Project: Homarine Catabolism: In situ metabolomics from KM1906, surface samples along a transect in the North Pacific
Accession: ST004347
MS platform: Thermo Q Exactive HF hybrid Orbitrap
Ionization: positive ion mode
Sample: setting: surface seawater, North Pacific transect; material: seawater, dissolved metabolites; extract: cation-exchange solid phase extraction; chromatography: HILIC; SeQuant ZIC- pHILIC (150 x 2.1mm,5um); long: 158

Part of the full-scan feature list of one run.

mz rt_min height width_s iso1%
87.092 7.06 2.3e5 49 -
116.052 7.06 1.1e5 21 -
112.051 7.06 9.3e4 24 -
128.954 7.12 4.0e5 92 -
189.066 7.12 1.1e5 27 -
139.030 7.14 1.5e5 25 -
118.066 7.17 1.7e6 6 -
89.108 7.20 2.0e5 157 -
272.970 7.29 1.4e5 726 -
123.097 7.32 1.3e5 7 -
60.065 7.34 8.9e4 38 -
97.085 7.35 1.2e5 39 -
119.992 7.37 1.1e5 17 -
181.012 7.38 4.4e7 24 3
180.008 7.38 8.5e5 22 -
128.954 7.40 5.7e5 16 -
146.981 7.40 1.1e5 152 -
172.116 7.40 9.0e4 212 -
119.992 7.43 8.9e4 6 -
130.159 7.44 3.2e5 103 -
171.113 7.47 8.5e5 241 -
141.114 7.47 1.3e5 69 -
167.155 7.49 1.8e5 412 -
133.099 7.50 2.3e5 11 -
139.123 7.52 4.4e5 110 -
118.087 7.54 2.9e7 23 6
124.100 7.54 7.6e6 22 -
119.084 7.54 1.1e5 21 -
190.050 7.55 3.1e5 23 -
123.097 7.55 1.9e5 18 -
194.085 7.57 2.5e5 232 -
87.094 7.57 9.3e4 23 -
75.101 7.60 2.3e5 166 -
218.970 7.72 1.6e5 23 -
92.038 7.78 6.2e5 170 -
139.143 7.83 1.3e5 26 -
135.056 7.88 1.1e5 21 -
146.081 7.89 8.9e4 23 -
140.034 7.94 7.2e5 21 7
72.082 7.96 5.0e5 108 -
100.076 7.96 2.8e5 104 -
112.062 7.96 1.7e5 14 -
89.108 7.97 1.8e5 87 -
119.069 7.97 1.6e5 37 -
112.040 7.97 1.2e5 21 -
191.090 8.00 1.2e5 20 12
87.092 8.02 1.8e5 13 -
208.116 8.03 1.6e5 20 -
102.128 8.03 1.6e5 79 -
105.074 8.25 1.2e5 89 -
87.092 8.27 1.6e5 124 -
96.081 8.28 2.2e5 37 -
177.036 8.30 3.6e5 26 7
190.050 8.30 3.3e5 21 13
163.050 8.32 1.8e5 21 -
185.067 8.41 1.2e5 19 -
155.054 8.44 3.0e6 20 5
139.050 8.44 1.2e5 7 -
104.071 8.45 3.0e6 247 4
190.108 8.45 5.0e5 182 11
126.896 8.45 2.6e5 24 -
200.112 8.45 1.8e5 20 -
124.898 8.47 2.8e5 24 -
121.032 8.47 1.7e5 7 -
146.981 8.49 9.4e4 53 -
122.082 8.52 1.8e6 21 -
121.032 8.56 2.2e5 6 -
97.992 8.58 1.0e5 60 -
139.050 8.61 1.5e5 17 9
112.062 8.61 9.1e4 14 -
166.050 8.64 1.1e5 22 -
140.034 8.67 6.0e5 20 -
86.061 8.67 2.2e5 147 -
102.128 8.70 1.4e5 5 -
126.137 8.76 6.5e5 18 -
80.132 8.80 2.2e5 19 5
102.128 8.80 1.4e5 14 -
106.087 8.87 2.6e5 28 -
96.081 8.93 1.7e5 20 -
180.984 8.95 1.2e5 17 -
234.077 8.97 6.0e5 253 -
115.123 8.97 2.0e5 31 -
154.050 8.98 1.2e5 19 -
278.904 9.01 1.3e5 36 -
72.082 9.05 3.0e5 24 -
62.983 9.05 2.1e5 40 -
128.954 9.08 7.1e5 41 -
138.974 9.12 2.8e5 17 -
102.128 9.12 1.5e5 19 -
95.025 9.12 1.4e5 204 -
113.035 9.12 9.0e4 18 -
194.118 9.15 2.0e5 190 -
121.102 9.19 1.9e5 18 -
116.071 9.19 1.7e5 19 7
123.115 9.20 3.3e6 18 6
122.109 9.20 8.0e5 18 -
77.110 9.20 2.2e5 18 8
112.040 9.33 2.2e6 17 6
237.936 9.33 3.8e5 16 -
212.095 9.40 3.8e6 259 7
98.072 9.40 1.8e5 220 -
96.081 9.40 1.7e5 133 -
116.107 9.40 1.2e5 287 -
292.036 9.40 1.2e5 33 -
72.082 9.42 3.9e5 72 -
100.076 9.42 3.0e5 43 7
112.062 9.42 2.6e5 5 -
95.061 9.42 1.4e5 29 -
97.040 9.42 8.9e4 13 -
82.946 9.51 1.8e5 30 -
143.082 9.54 9.1e4 16 -
80.949 9.56 4.7e5 30 -
102.128 9.56 1.4e5 105 -
115.123 9.62 1.8e5 18 -
105.074 9.62 1.3e5 52 -
146.001 9.62 1.1e5 16 -
189.950 9.64 1.2e6 16 6
89.035 9.64 8.6e4 18 -
119.069 9.65 1.8e5 41 -
130.159 9.65 1.8e5 151 -
97.992 9.65 1.7e5 20 -
140.959 9.65 1.1e5 32 -
106.087 9.70 1.1e5 153 -
86.061 9.74 2.2e5 39 -
144.982 9.74 1.9e5 146 -
115.123 9.76 1.8e5 126 -
135.048 9.84 2.2e6 16 6
75.100 9.85 2.1e5 22 -
146.981 9.88 9.4e4 251 -
191.054 9.90 3.6e5 16 8
86.061 9.90 2.1e5 13 -
97.992 9.91 1.9e5 16 -
169.072 9.93 9.7e5 16 6
213.036 9.93 1.1e5 15 -
86.061 10.10 2.0e5 83 -
275.992 10.17 1.1e5 16 11
95.050 10.21 1.2e5 143 -
105.074 10.24 1.1e5 47 -
97.992 10.29 2.0e5 22 -
100.076 10.31 2.3e5 29 -
204.054 10.32 9.7e4 69 -
75.101 10.37 1.9e5 68 -
111.092 10.40 2.1e5 4 -
123.041 10.40 1.6e5 63 -
97.992 10.48 2.2e5 11 -
111.092 10.50 2.2e5 6 -
111.092 10.61 2.2e5 47 -
119.069 10.61 1.8e5 67 -
294.952 10.62 9.8e4 167 -
72.082 10.65 2.4e5 8 -
62.983 10.70 3.0e5 45 -
309.041 10.70 1.3e5 258 -
98.072 10.72 1.6e5 50 -
75.056 10.73 1.5e5 174 -
123.041 10.81 1.6e5 20 7
72.082 10.86 2.0e5 24 -
130.047 10.93 6.9e5 17 -
174.011 10.93 3.6e5 18 -
152.029 10.93 3.0e5 17 -
111.069 10.93 2.6e5 17 -
157.074 10.95 9.2e5 18 7
93.074 10.96 2.2e6 17 3
61.040 10.96 1.9e5 11 -
132.077 10.96 1.1e5 8 -
137.038 10.98 1.4e5 20 -
132.077 11.07 1.3e5 11 8
123.041 11.15 1.9e5 18 5
72.082 11.18 2.1e5 11 -
75.056 11.18 1.6e5 15 -
97.992 11.24 2.6e5 50 -
124.087 11.32 3.5e5 63 -
100.076 11.32 2.4e5 54 -
218.937 11.32 1.3e5 167 -
356.881 11.32 1.0e5 83 -
119.069 11.34 1.6e5 31 -
64.017 11.35 3.4e5 149 -
75.100 11.35 1.8e5 40 -
95.050 11.35 1.4e5 66 -
367.095 11.37 1.2e5 245 -
111.092 11.42 1.9e5 41 -
95.050 11.42 1.1e5 7 -
100.113 11.43 2.2e5 19 -
100.113 11.49 2.4e5 13 -
419.002 11.54 9.5e4 17 -
61.040 11.56 2.5e5 35 -
75.056 11.56 1.6e5 24 -
353.056 11.59 2.6e6 16 12
375.038 11.59 8.1e5 17 12
431.034 11.59 2.8e5 17 -
453.016 11.59 2.8e5 17 16
123.041 11.59 1.9e5 20 -
474.998 11.59 1.2e5 17 20
103.062 11.59 9.1e4 33 -
352.059 11.59 8.6e4 14 -
397.020 11.60 3.2e5 18 -
141.047 11.60 1.1e5 18 -
72.082 11.79 3.2e5 24 -
100.076 11.79 2.6e5 54 -
112.062 11.79 2.3e5 9 -
95.050 11.90 1.5e5 26 -
365.106 11.90 1.1e5 107 -
75.100 11.94 1.6e5 4 -
137.984 11.94 1.2e5 113 -
123.041 11.99 2.1e5 68 15
278.903 11.99 2.0e5 165 -
300.885 12.01 9.6e4 51 -
72.082 12.02 2.3e5 16 -
98.072 12.02 1.9e5 76 -
75.100 12.02 1.7e5 7 -
62.983 12.07 3.6e5 107 -
97.992 12.07 3.1e5 177 -
95.050 12.07 1.7e5 38 -
60.065 12.07 1.3e5 353 -
234.918 12.12 9.6e4 50 -
137.984 12.16 1.4e5 28 -
168.946 12.19 1.0e5 51 -
61.040 12.22 1.9e5 4 -
202.922 12.22 1.2e5 51 -
144.928 12.22 1.1e5 166 -
62.061 12.25 8.6e5 450 -
124.087 12.27 3.2e5 7 -
75.101 12.29 1.4e5 7 -
61.040 12.30 2.1e5 5 -
98.072 12.38 1.9e5 11 -
124.087 12.40 3.1e5 10 -
130.159 12.40 1.5e5 148 -
461.129 12.41 2.2e5 16 -
483.111 12.41 1.0e5 12 -
399.128 12.43 2.8e5 15 -
61.040 12.43 2.2e5 8 -
434.138 12.43 9.3e4 16 -
372.191 12.45 1.8e6 15 -
379.150 12.45 9.3e4 15 -
84.064 12.46 1.3e5 211 -
393.120 12.48 1.3e5 15 -
377.146 12.49 4.2e6 15 1
376.143 12.49 5.5e5 15 -
98.072 12.49 1.8e5 7 -
731.303 12.49 1.5e5 12 -
371.187 12.51 2.3e5 15 -
61.040 12.52 2.5e5 15 -
521.181 12.52 1.6e5 10 -
167.023 12.57 4.0e5 14 -
97.040 12.57 1.0e5 11 -
72.082 12.58 3.2e5 26 -
112.062 12.58 2.8e5 5 -
100.076 12.58 2.7e5 14 -
119.069 12.58 2.2e5 84 -
189.005 12.60 2.7e5 15 -
124.087 12.62 3.4e5 28 -
75.100 12.65 1.9e5 56 -
127.025 12.65 1.2e5 14 -
64.017 12.66 4.0e5 99 -
173.031 12.68 4.2e5 15 4
216.995 12.69 3.5e5 14 -
100.076 12.69 2.6e5 78 -
195.013 12.69 1.5e5 13 -
95.050 12.71 1.6e5 34 -
238.977 12.71 1.1e5 12 -
61.040 12.74 2.4e5 12 -
75.056 12.74 1.9e5 94 -
111.092 12.77 1.9e5 88 -
62.983 12.93 3.8e5 90 -
98.072 12.96 2.0e5 42 -
278.903 12.96 1.7e5 78 -
124.087 12.97 3.1e5 63 -
168.946 12.97 1.2e5 97 -
180.045 12.97 8.9e4 247 -
162.929 12.99 1.3e5 95 -
218.937 12.99 1.1e5 77 -
140.959 12.99 8.7e4 82 -
202.922 13.16 1.4e5 94 -
128.954 13.19 1.6e6 96 2
234.918 13.19 1.2e5 72 -
61.040 13.22 2.4e5 28 -
72.082 13.27 2.0e5 10 -
75.056 13.39 2.1e5 14 -
75.100 13.39 1.6e5 35 -
95.050 13.46 1.5e5 19 -
123.041 13.52 2.1e5 94 -
111.092 13.56 1.8e5 73 -
61.040 13.58 2.6e5 17 -
400.888 13.61 2.1e5 93 -
396.917 13.61 1.3e5 96 -
474.894 13.61 8.5e4 87 -
144.928 13.63 1.2e5 97 -
203.956 13.63 8.9e4 98 -
61.040 13.83 2.6e5 16 -
268.947 13.92 8.4e4 18 -
287.992 13.95 1.7e5 17 -
246.965 14.00 2.5e5 16 -
61.040 14.03 2.5e5 9 -
124.087 14.09 2.6e5 10 -
92.038 14.19 3.0e5 111 -
72.082 14.23 2.5e5 70 -
112.062 14.25 2.0e5 16 -
164.921 14.28 4.8e5 9 -
100.076 14.28 2.7e5 31 -
98.072 14.28 2.2e5 72 -
124.087 14.31 2.8e5 24 -
183.965 14.31 1.7e5 11 -
260.001 14.31 9.4e4 16 -
284.870 14.31 8.5e4 7 -
262.888 14.33 4.2e5 9 -
382.837 14.34 1.2e5 6 -
220.916 14.34 1.1e5 28 -
61.040 14.39 2.9e5 6 -
137.983 14.42 3.0e5 22 -
252.977 14.42 2.4e5 21 -
367.972 14.42 1.2e5 18 -
133.028 14.48 5.7e5 16 -
593.004 14.48 1.6e5 12 -
363.016 14.48 1.3e5 13 -
597.960 14.48 1.2e5 15 -
707.998 14.48 1.0e5 11 17
712.954 14.48 9.1e4 13 -
248.022 14.50 3.5e5 14 -
61.040 14.50 3.0e5 5 -
478.010 14.50 1.1e5 13 -
230.995 14.51 9.5e4 13 -
75.100 14.53 1.6e5 57 -
482.966 14.53 1.1e5 17 -
61.040 14.58 2.9e5 8 -
372.927 14.59 8.7e4 21 -
257.933 14.64 1.9e5 24 -
142.939 14.65 7.1e5 11 -
262.888 14.65 4.9e5 9 -
382.838 14.65 1.4e5 7 -
130.159 14.65 1.4e5 20 -
284.870 14.67 8.8e4 7 -
164.921 14.69 4.9e5 11 -
240.957 14.69 8.7e4 8 -
204.913 14.70 8.4e4 10 -
60.065 14.78 8.4e4 42 -
124.087 14.80 2.7e5 32 -
272.970 14.81 1.3e5 189 -
61.040 14.84 3.0e5 14 -
130.159 14.97 1.3e5 9 -
75.056 15.02 2.3e5 95 -
234.077 15.02 8.8e4 188 -
98.072 15.03 2.2e5 70 -
112.062 15.03 2.1e5 13 -
95.050 15.05 2.2e5 98 -
130.159 15.06 1.3e5 29 -
61.040 15.08 3.1e5 8 -
100.076 15.08 2.7e5 135 -
124.087 15.17 2.6e5 7 -
123.041 15.17 2.0e5 12 -
61.040 15.19 2.7e5 5 -
124.087 15.26 2.2e5 5 -
61.040 15.30 2.4e5 7 -
61.040 15.43 2.9e5 11 -
124.087 15.45 2.5e5 50 -
75.056 15.53 2.3e5 12 -
130.159 15.53 1.3e5 22 -
391.961 15.62 1.0e5 179 -
61.040 15.67 3.2e5 27 -
75.056 15.75 2.1e5 5 -
123.041 15.81 2.0e5 34 -
396.917 15.87 1.5e5 179 -
400.888 15.89 2.1e5 179 -
130.159 15.89 1.2e5 34 -
92.037 15.93 2.6e5 25 -
123.041 15.98 1.9e5 28 -
61.040 16.06 3.3e5 18 -
75.056 16.11 2.2e5 22 -
322.911 16.17 9.0e4 180 -
124.087 16.29 2.3e5 20 -
72.082 16.32 2.1e5 28 6
112.062 16.34 9.7e4 18 -
61.040 16.40 3.2e5 10 -
95.050 16.42 2.4e5 93 -
75.056 16.47 2.3e5 31 -
124.087 16.48 2.3e5 7 -
137.984 16.48 1.0e5 36 -
135.102 16.48 9.2e4 155 -
98.072 16.51 2.0e5 27 6
92.038 16.56 2.5e5 44 -
124.087 16.61 2.1e5 6 -
61.040 16.62 3.3e5 19 -
75.056 16.70 2.4e5 5 -
75.056 16.81 2.3e5 6 -
124.087 16.87 2.1e5 8 -
75.056 16.89 2.3e5 9 -
61.040 16.90 3.1e5 21 -
100.076 16.95 2.5e5 22 -
124.087 16.99 2.2e5 8 -
75.056 17.03 2.2e5 8 -
119.069 17.23 2.4e5 157 -
98.072 17.24 2.0e5 139 -
61.040 17.26 4.1e5 54 -
123.041 17.29 2.2e5 81 12
137.984 17.29 1.2e5 65 -
96.958 17.29 8.4e4 187 -
75.056 17.34 2.3e5 14 -
168.946 17.37 1.2e5 99 -
162.929 17.43 1.4e5 183 -
202.922 17.45 1.4e5 108 -
92.038 17.49 2.2e5 57 -
112.062 17.57 8.4e4 22 -
